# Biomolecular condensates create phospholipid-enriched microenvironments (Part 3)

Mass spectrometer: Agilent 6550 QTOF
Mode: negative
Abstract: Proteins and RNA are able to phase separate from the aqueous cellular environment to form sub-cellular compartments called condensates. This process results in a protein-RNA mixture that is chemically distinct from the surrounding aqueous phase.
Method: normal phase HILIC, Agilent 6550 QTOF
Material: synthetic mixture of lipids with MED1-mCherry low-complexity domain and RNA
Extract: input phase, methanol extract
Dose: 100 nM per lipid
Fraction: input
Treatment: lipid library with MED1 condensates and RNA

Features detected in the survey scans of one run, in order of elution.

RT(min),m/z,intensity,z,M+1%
1.24,340.045,2.0e4,-,-
1.24,346.003,2.0e4,-,-
1.24,202.988,2.0e4,-,-
1.24,137.892,1.7e4,-,-
1.24,448.029,1.4e4,-,-
1.26,116.929,1.9e4,-,-
1.27,765.368,2.2e4,-,-
1.27,489.277,2.0e4,-,-
1.27,206.011,1.8e4,-,-
1.27,191.001,1.7e4,-,-
1.29,422.229,3.8e4,-,-
1.29,962.325,3.4e4,-,-
1.29,737.328,2.9e4,-,-
1.29,249.996,1.8e4,-,-
1.31,257.939,4.3e4,-,-
1.31,580.215,3.5e4,-,-
1.31,935.307,3.3e4,1,56
1.31,714.301,2.6e4,-,-
1.31,955.986,2.6e4,-,-
1.31,356.171,2.1e4,-,-
1.31,688.268,1.9e4,-,-
1.32,958.054,2.2e4,-,-
1.32,562.225,2.2e4,-,-
1.32,931.037,2.1e4,-,-
1.32,218.964,1.9e4,-,-
1.32,630.206,1.9e4,-,-
1.32,241.144,1.6e4,-,-
1.34,818.487,3.8e4,1,55
1.34,369.051,2.2e4,-,-
1.36,564.343,4.1e4,-,-
1.36,310.174,1.5e4,-,-
1.37,596.333,3.8e4,-,-
1.37,481.222,2.6e4,-,-
1.37,572.261,2.3e4,-,-
1.37,588.256,2.0e4,-,-
1.39,223.134,1.9e4,-,-
1.41,530.250,3.9e4,-,-
1.41,415.007,3.7e4,-,-
1.41,396.999,2.3e4,-,-
1.42,200.972,4.3e4,-,-
